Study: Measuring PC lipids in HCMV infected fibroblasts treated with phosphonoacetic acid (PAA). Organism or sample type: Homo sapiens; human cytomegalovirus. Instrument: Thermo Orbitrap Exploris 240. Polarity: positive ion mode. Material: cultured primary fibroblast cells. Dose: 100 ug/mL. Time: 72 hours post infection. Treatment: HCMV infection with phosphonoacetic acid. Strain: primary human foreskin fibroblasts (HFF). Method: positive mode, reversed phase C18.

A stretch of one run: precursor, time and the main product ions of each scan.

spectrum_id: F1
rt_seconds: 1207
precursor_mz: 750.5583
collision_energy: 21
peaks:
  88.1120: 1.00
  750.5582: 0.56

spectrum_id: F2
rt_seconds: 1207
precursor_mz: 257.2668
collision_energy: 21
peaks:
  257.2668: 1.00
  195.0128: 0.04
  64.9101: 0.01
  181.8684: 0.01
  247.0188: 0.01
  196.0052: 0.01
  79.0228: 0.01

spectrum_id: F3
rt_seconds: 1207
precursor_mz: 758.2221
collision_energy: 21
peaks:
  758.2218: 1.00
  299.0616: 0.28
  281.0513: 0.15
  149.0449: 0.12
  415.0366: 0.12
  221.0845: 0.12
  359.0287: 0.11
  429.0887: 0.10
  355.0709: 0.10
  503.1060: 0.10
  239.0950: 0.07
  341.0177: 0.06
  158.9639: 0.05
  344.9772: 0.05

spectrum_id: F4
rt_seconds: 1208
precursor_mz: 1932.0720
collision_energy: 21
peaks:
  280.8933: 1.00
  488.3813: 0.99
  399.0920: 0.94
  727.0807: 0.90
  185.8446: 0.87
  895.2017: 0.84
  811.1770: 0.83
  985.6996: 0.80

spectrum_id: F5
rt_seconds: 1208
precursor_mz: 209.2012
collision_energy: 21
peaks:
  209.2010: 1.00
  149.0232: 0.04
  167.0339: 0.01

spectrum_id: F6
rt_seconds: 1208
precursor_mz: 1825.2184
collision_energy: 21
peaks:
  1195.2291: 1.00
  511.9594: 0.96
  522.9902: 0.94
  208.5275: 0.93
  1390.4957: 0.89
  1353.2882: 0.87
  244.7220: 0.86
  949.3738: 0.86
  624.9662: 0.86
  618.9562: 0.85
  581.5970: 0.85
  151.9818: 0.84
  429.3893: 0.84
  1669.4496: 0.83

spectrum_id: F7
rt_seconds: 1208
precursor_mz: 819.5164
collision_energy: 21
peaks:
  156.1748: 1.00
  473.4850: 0.48
  286.2762: 0.45
  470.4098: 0.43
  117.9863: 0.41
  323.8577: 0.40

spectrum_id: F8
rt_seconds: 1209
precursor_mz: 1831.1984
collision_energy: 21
peaks:
  1033.7278: 1.00
  664.0949: 0.95
  1101.1276: 0.90
  221.4448: 0.89
  528.3322: 0.89
  1284.4219: 0.88
  950.2501: 0.84
  871.2214: 0.81
  1189.6582: 0.77
  447.6848: 0.76
  204.2345: 0.73
  167.8730: 0.72

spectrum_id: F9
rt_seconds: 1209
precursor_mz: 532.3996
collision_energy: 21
peaks:
  142.1227: 1.00
  156.9494: 0.34
  89.9247: 0.34
  95.9843: 0.33
  64.9090: 0.29

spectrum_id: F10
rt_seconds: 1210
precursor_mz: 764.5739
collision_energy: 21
peaks:
  102.1276: 1.00
  764.5739: 0.34

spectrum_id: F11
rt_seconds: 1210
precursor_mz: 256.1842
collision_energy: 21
peaks:
  256.1840: 1.00
  194.0093: 0.04
  125.1075: 0.01

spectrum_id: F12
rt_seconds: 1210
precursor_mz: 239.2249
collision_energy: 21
peaks:
  102.1277: 1.00
  225.9234: 0.08
  133.0853: 0.08

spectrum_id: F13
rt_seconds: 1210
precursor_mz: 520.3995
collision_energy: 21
peaks:
  144.1756: 1.00
  125.1719: 0.98
  101.5087: 0.93
  64.3901: 0.90
  58.7654: 0.90
  186.3738: 0.89
  192.5011: 0.85
  60.7806: 0.78

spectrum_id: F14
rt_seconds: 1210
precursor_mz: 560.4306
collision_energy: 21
peaks:
  170.1540: 1.00
  158.9638: 0.97
  393.0669: 0.80
  238.7594: 0.66

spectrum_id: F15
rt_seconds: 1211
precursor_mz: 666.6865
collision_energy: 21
peaks:
  102.1277: 1.00
  666.6846: 0.22
  565.5643: 0.10
  329.2875: 0.07
  110.9095: 0.06
  251.8752: 0.06
  84.9280: 0.06
  232.1594: 0.06
  533.9906: 0.05

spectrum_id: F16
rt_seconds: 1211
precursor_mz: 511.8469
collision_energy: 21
peaks:
  89.0597: 1.00
  133.0859: 0.94
  240.9375: 0.84
  103.1282: 0.82
  57.0845: 0.71
  405.3544: 0.69
  119.1594: 0.67

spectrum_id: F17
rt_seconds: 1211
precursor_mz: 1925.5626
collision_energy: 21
peaks:
  564.6951: 1.00
  467.2578: 0.79
  623.7717: 0.78
  180.6618: 0.77
  1689.7413: 0.75
  394.2001: 0.72
  1534.1276: 0.71
  488.6696: 0.70
  157.9270: 0.62

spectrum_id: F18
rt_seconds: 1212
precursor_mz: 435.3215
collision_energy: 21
peaks:
  435.3269: 1.00
  220.4486: 0.37
  285.8522: 0.35
  344.5788: 0.33
  126.6992: 0.31
  134.4186: 0.30
  105.6317: 0.29

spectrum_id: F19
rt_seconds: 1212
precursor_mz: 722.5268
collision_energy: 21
peaks:
  722.5265: 1.00
  663.4538: 0.34
  607.3918: 0.27
  551.3280: 0.19
  495.2659: 0.13
  353.4077: 0.03
  634.7222: 0.03
  144.1705: 0.02
  182.0183: 0.02
  151.0894: 0.02

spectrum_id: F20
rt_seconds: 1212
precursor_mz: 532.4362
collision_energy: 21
peaks:
  142.1228: 1.00
  293.2509: 0.31
  86.9422: 0.28
  87.9841: 0.28
  435.9815: 0.28
  333.1461: 0.27
  104.1214: 0.27
  76.9229: 0.26

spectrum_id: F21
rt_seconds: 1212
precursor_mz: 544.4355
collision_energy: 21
peaks:
  227.0834: 1.00
  158.9640: 0.80
  406.3030: 0.56
  349.0602: 0.54
  353.7143: 0.54

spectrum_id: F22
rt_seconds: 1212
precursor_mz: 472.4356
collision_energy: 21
peaks:
  82.1168: 1.00
  116.9816: 1.00
  412.7160: 0.95
  75.8776: 0.92
  283.2511: 0.89
  319.1621: 0.89
  345.2393: 0.88
  455.8584: 0.87
  188.1662: 0.86
  179.1248: 0.86
  151.1104: 0.81

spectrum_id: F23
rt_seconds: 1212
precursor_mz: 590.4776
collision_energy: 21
peaks:
  102.1277: 1.00
  330.8449: 0.21
  64.9774: 0.18
  519.0302: 0.15
  79.0071: 0.14
  356.3215: 0.13
  64.9972: 0.13
  70.9959: 0.12
  346.1959: 0.12
  99.0053: 0.12
  70.9338: 0.11

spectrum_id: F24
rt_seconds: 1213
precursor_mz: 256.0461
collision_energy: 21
peaks:
  256.0460: 1.00
  194.0092: 0.58
  125.1071: 0.10

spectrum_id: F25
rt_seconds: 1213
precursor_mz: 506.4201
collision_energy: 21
peaks:
  202.0898: 1.00
  102.1278: 0.73
  70.9555: 0.59
  200.2495: 0.59

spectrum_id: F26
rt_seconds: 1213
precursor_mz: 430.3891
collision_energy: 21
peaks:
  158.9640: 1.00
  60.0809: 0.21
  64.9774: 0.14
  98.9840: 0.09
  122.8706: 0.06
  215.1264: 0.05

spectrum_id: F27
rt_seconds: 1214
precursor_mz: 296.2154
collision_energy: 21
peaks:
  296.2155: 1.00
  207.1856: 0.44
  125.1072: 0.20
  90.9767: 0.01

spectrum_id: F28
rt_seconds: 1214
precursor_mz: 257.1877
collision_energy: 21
peaks:
  257.1876: 1.00
  195.0127: 0.03
  90.0127: 0.01
  73.0671: 0.01
  203.0168: 0.01
  244.1080: 0.01

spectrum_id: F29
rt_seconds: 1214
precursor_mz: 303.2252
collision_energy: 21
peaks:
  102.1276: 1.00
  53.3788: 0.07
  285.9277: 0.07
  119.4631: 0.07
  53.1040: 0.07
  84.2037: 0.07
  70.1284: 0.07
  84.1996: 0.06

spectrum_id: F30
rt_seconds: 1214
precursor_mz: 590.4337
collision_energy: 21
peaks:
  102.1276: 1.00
  590.4283: 0.19
  75.0227: 0.15
  287.1711: 0.14
  157.9111: 0.14
  234.9277: 0.13
  261.3131: 0.13
  573.3082: 0.13
  69.8872: 0.13
